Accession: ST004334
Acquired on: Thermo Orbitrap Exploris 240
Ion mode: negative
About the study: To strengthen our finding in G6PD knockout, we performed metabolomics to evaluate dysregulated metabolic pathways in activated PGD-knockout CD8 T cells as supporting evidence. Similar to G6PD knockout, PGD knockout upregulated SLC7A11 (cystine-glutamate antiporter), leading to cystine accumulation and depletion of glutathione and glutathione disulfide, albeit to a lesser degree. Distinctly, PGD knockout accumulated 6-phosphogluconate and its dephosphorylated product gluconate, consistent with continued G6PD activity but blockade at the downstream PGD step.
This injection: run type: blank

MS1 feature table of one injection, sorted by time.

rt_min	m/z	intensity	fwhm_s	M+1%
1.20	139.038	3.2e3	13	-
1.20	340.913	3.1e3	43	-
1.20	241.181	3.0e3	8	-
1.23	361.887	3.4e3	12	-
1.26	421.853	3.4e3	12	-
1.26	89.026	3.3e3	14	-
1.26	346.259	2.6e3	14	-
1.29	302.056	3.1e3	21	-
1.32	241.120	3.3e3	52	-
1.32	94.983	3.2e3	12	-
1.32	183.066	2.8e3	23	-
1.39	172.963	3.7e3	33	-
1.39	169.012	3.6e3	10	-
1.39	135.082	3.6e3	10	-
1.39	132.929	3.5e3	33	-
1.39	392.879	3.0e3	21	-
1.42	94.925	3.5e3	50	-
1.45	241.108	3.1e3	17	-
1.49	237.953	3.2e3	10	-
1.52	460.847	3.6e3	41	-
1.55	130.095	3.9e3	13	-
1.58	227.692	8.0e4	17	-
1.58	375.201	3.2e3	39	-
1.58	271.119	3.0e3	14	-
1.61	119.976	3.4e3	21	-
1.61	337.899	2.8e3	16	-
1.65	89.026	3.7e3	12	-
1.65	328.892	3.2e3	41	-
1.65	172.954	3.1e3	35	-
1.68	199.954	2.9e3	19	-
1.68	526.819	2.6e3	15	-
1.71	187.134	3.8e3	21	-
1.74	406.868	3.6e3	33	-
1.74	142.051	3.4e3	25	-
1.74	214.940	3.0e3	21	-
1.78	169.012	3.3e3	21	-
1.78	323.117	3.0e3	21	-
1.81	137.025	3.5e3	19	-
1.81	257.016	3.5e3	25	-
1.81	228.958	3.4e3	58	-
1.81	241.181	2.8e3	12	-
1.84	326.909	3.9e3	62	-
1.87	141.895	4.3e3	48	-
1.87	120.949	3.4e3	21	-
1.91	346.921	3.9e3	33	-
1.94	242.034	2.9e3	18	-
1.97	387.155	7.3e3	8	-
1.97	182.923	6.3e3	19	-
1.97	172.963	3.5e3	21	-
1.97	310.734	3.3e3	33	-
2.00	433.140	4.3e4	10	25
2.00	455.316	6.7e3	8	-
2.00	180.942	4.3e3	33	-
2.00	222.937	3.6e3	54	-
2.03	534.303	8.3e4	10	27
2.03	506.271	1.5e4	10	-
2.03	255.770	3.9e3	50	-
2.03	192.965	3.8e3	54	-
2.07	232.764	8.9e4	53	-
2.07	234.762	5.7e4	49	-
2.07	456.274	5.1e4	12	25
2.07	230.766	4.5e4	53	-
2.07	340.966	1.9e4	10	-
2.07	236.759	1.8e4	50	-
2.07	500.300	1.0e4	11	-
2.07	222.915	3.9e3	62	-
2.10	265.148	4.9e4	16	11
2.10	344.978	1.8e4	10	-
2.10	230.986	1.3e4	10	-
2.10	362.968	1.1e4	9	-
2.10	293.180	1.1e4	9	-
2.10	317.140	8.3e3	10	-
2.10	251.148	7.5e3	10	-
2.10	318.980	7.1e3	8	-
2.10	498.285	7.0e3	8	-
2.10	314.729	5.1e3	60	-
2.10	100.946	4.6e3	8	-
2.10	271.119	3.0e3	23	-
2.13	312.973	4.8e4	10	-
2.13	268.983	3.3e4	10	-
2.13	334.978	1.5e4	10	-
2.13	139.038	3.7e3	42	-
2.16	297.153	6.3e4	10	13
2.16	277.145	3.9e4	16	-
2.16	262.976	2.7e4	13	-
2.16	218.986	2.6e4	14	-
2.16	253.108	7.8e3	8	-
2.19	283.111	9.9e4	7	12
2.19	168.989	2.8e4	9	-
2.19	212.979	2.1e4	9	-
2.19	481.332	1.2e4	6	-
2.19	250.153	7.4e3	8	-
2.21	359.013	4.3e4	16	-
2.21	162.982	3.1e4	9	-
2.21	94.983	1.1e4	30	-
2.21	227.794	9.6e3	19	-
2.21	298.247	8.8e3	5	-
2.21	190.016	8.8e3	11	-
2.23	269.212	4.5e4	9	-
2.23	406.276	3.7e4	7	21
2.23	488.256	2.1e4	6	-
2.23	118.993	1.7e4	6	-
2.23	437.436	1.7e4	6	-
2.23	249.841	1.5e4	62	-
2.23	465.467	1.5e4	6	-
2.25	254.249	9.7e4	7	-
2.25	344.279	8.6e4	18	-
2.25	458.400	5.2e4	8	-
2.25	381.372	5.2e4	6	-
2.25	395.388	2.9e4	8	-
2.25	273.134	2.5e4	8	-
2.25	211.053	2.5e4	6	-
2.25	448.244	1.2e4	5	-
2.25	324.255	1.1e4	5	-
2.25	410.408	9.9e3	5	-
2.27	367.357	7.7e4	9	27
2.27	287.106	3.9e4	7	-
2.27	188.034	3.9e4	8	-
2.27	454.425	2.6e4	5	-
2.28	324.291	1.0e5	6	-
2.28	388.154	9.0e4	6	-
2.28	300.254	7.8e4	9	-
2.28	353.341	7.8e4	5	-
2.28	550.333	6.6e4	10	25
2.28	310.275	6.2e4	8	-
2.28	585.329	4.8e4	5	-
2.28	500.336	4.8e4	8	-
2.28	486.431	4.8e4	10	-
2.28	426.394	4.6e4	3	-
2.28	440.410	3.7e4	3	-
2.28	72.701	3.4e4	7	-
2.28	412.378	3.2e4	3	-
2.30	340.284	8.0e4	6	-
2.30	87.009	7.2e4	30	-
2.30	240.197	6.8e4	6	-
2.30	298.239	6.4e4	6	-
2.30	682.334	5.2e4	4	-
2.30	294.244	4.8e4	4	-
2.30	517.338	4.8e4	4	-
2.30	338.343	4.6e4	5	-
2.30	368.316	4.5e4	6	-
2.30	150.009	3.2e4	6	-
2.30	352.320	2.9e4	5	-
2.30	323.295	2.6e4	4	-
2.32	261.150	8.5e4	7	-
2.32	339.300	7.2e4	6	-
2.32	310.312	5.6e4	5	-
2.34	580.568	9.5e4	5	-
2.34	342.299	9.4e4	9	-
2.34	241.039	9.1e4	6	-
2.34	263.165	7.8e4	7	-
2.34	250.145	7.5e4	24	-
2.34	510.489	7.5e4	8	-
2.34	268.265	7.3e4	4	-
2.34	441.215	7.1e4	5	-
2.34	295.264	6.8e4	6	-
2.34	96.970	4.2e4	25	-
2.34	83.025	4.0e4	8	-
2.35	129.056	1.0e5	15	-
2.35	507.031	8.0e4	6	-
2.35	249.150	7.4e4	28	-
2.35	329.270	7.4e4	4	-
2.35	238.145	7.3e4	7	-
2.35	538.520	7.1e4	14	-
2.35	258.921	5.7e4	5	-
2.35	445.084	5.6e4	4	-
2.35	156.991	5.3e4	17	-
2.35	224.931	5.0e4	11	-
2.35	120.017	4.9e4	12	-
2.35	300.026	4.5e4	10	-
2.35	71.067	4.3e4	4	-
2.35	156.955	4.1e4	7	-
2.37	372.311	9.9e4	11	-
2.37	403.287	9.7e4	4	-
2.37	552.536	9.1e4	8	-
2.37	372.196	8.6e4	5	-
2.37	358.295	6.0e4	11	-
2.37	169.834	5.1e4	7	-
2.37	209.155	5.1e4	13	-
2.37	80.012	3.9e4	22	-
2.37	161.046	3.8e4	14	-
2.39	896.544	9.8e4	6	-
2.39	569.319	9.7e4	5	-
2.39	371.327	9.6e4	6	-
2.39	225.008	9.3e4	8	-
2.39	397.189	9.3e4	6	-
2.39	341.268	8.1e4	5	-
2.39	353.208	6.6e4	6	-
2.39	345.299	6.5e4	9	-
2.39	166.016	4.9e4	26	-
2.39	71.014	4.6e4	15	-
2.40	172.830	1.0e5	13	-
2.40	301.052	9.4e4	21	-
2.40	886.504	8.5e4	3	-
2.40	227.129	8.2e4	8	-
2.40	193.087	7.7e4	9	-
2.40	241.145	7.3e4	9	-
2.40	346.162	6.8e4	6	-
2.40	199.134	5.9e4	14	-
2.40	433.011	5.6e4	5	-
